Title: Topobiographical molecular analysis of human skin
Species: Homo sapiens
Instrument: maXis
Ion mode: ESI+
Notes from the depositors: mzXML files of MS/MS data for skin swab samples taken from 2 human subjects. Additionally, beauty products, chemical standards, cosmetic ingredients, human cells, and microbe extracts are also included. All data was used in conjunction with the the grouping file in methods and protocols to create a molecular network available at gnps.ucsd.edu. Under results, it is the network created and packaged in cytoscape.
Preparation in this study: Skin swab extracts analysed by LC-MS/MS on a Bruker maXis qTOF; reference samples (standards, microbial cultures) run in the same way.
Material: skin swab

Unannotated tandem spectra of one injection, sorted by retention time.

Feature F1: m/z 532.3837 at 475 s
peak_list = {166.0939: 7, 283.2609: 7, 311.2935: 95, 312.2967: 35, 313.3000: 10, 455.3515: 7, 516.3057: 7, 520.8620: 7, 523.8615: 32, 524.3646: 29, 526.3405: 36, 526.8402: 28, 527.3363: 8, 532.3786: 100}

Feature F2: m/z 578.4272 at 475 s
peak_list = {131.0686: 6, 133.0845: 9, 188.1044: 6, 205.0029: 6, 261.1118: 7, 311.2940: 100, 312.2983: 27, 313.3048: 12, 315.6902: 6, 569.9078: 27, 570.4091: 25, 570.9071: 21, 572.8843: 13, 576.4008: 9}

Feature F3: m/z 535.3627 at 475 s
peak_list = {133.0844: 10, 241.1655: 10, 311.2930: 100, 312.2966: 29, 523.8644: 21, 524.3674: 24, 524.8635: 12, 525.3701: 15, 526.3383: 26, 526.8373: 24, 532.3749: 48, 532.8783: 34, 533.3830: 20, 533.4508: 12}

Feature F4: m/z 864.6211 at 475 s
peak_list = {133.0838: 5, 149.1298: 5, 277.2202: 5, 327.1780: 5, 444.8839: 5, 485.2414: 7, 493.3288: 5, 531.2617: 5, 662.5268: 5, 860.6473: 19, 861.5532: 7, 861.6547: 12, 862.5665: 7, 864.6083: 100}

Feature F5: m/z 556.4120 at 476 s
peak_list = {133.0854: 5, 161.0518: 4, 177.1083: 5, 205.0940: 4, 263.1558: 4, 311.2935: 100, 312.2935: 12, 439.3280: 4, 547.8915: 19, 548.3882: 26, 549.4003: 6, 550.3708: 5, 550.8835: 9, 556.4055: 79}

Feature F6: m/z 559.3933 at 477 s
peak_list = {133.0853: 10, 274.1764: 7, 275.9735: 8, 311.2939: 100, 312.2965: 40, 443.3837: 10, 547.8923: 19, 548.4003: 21, 549.3950: 8, 550.3745: 21, 550.8633: 26, 556.4067: 55, 556.9072: 63, 557.4065: 22}

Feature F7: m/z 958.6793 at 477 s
peak_list = {155.0668: 4, 311.2935: 93, 312.2981: 30, 313.3011: 4, 941.6396: 14, 942.6414: 5, 958.6658: 100}

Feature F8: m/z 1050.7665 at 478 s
peak_list = {107.0889: 8, 121.1004: 6, 137.0580: 5, 171.1383: 7, 251.1498: 5, 263.0074: 7, 311.2945: 100, 312.2972: 27, 563.3516: 5, 1033.6932: 7, 1034.7228: 6, 1046.4158: 6, 1048.5900: 8, 1050.7521: 72}

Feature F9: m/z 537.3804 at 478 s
peak_list = {133.0851: 12, 311.2937: 100, 312.2978: 21, 525.8793: 16, 526.3790: 26, 526.8834: 7, 528.3566: 22, 534.3926: 30, 534.8922: 38, 535.4004: 11, 537.3756: 36}

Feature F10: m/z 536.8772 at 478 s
peak_list = {271.2510: 7, 311.2935: 100, 312.2948: 24, 313.3026: 10, 453.3186: 6, 525.8781: 38, 526.3395: 10, 526.3790: 41, 528.3534: 19, 528.8504: 13, 529.3621: 10, 534.3893: 53, 534.8928: 76, 536.8708: 86}

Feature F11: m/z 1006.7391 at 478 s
peak_list = {311.2928: 100, 312.2981: 25, 313.3042: 4, 919.6002: 5}

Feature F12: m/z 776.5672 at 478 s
peak_list = {184.1146: 6, 195.1357: 5, 283.2628: 5, 310.1999: 5, 337.2079: 5, 348.2755: 5, 435.3282: 5, 718.1268: 5, 749.3989: 5, 772.6068: 8, 773.6028: 5, 774.5058: 6, 774.6013: 7, 776.5576: 100}
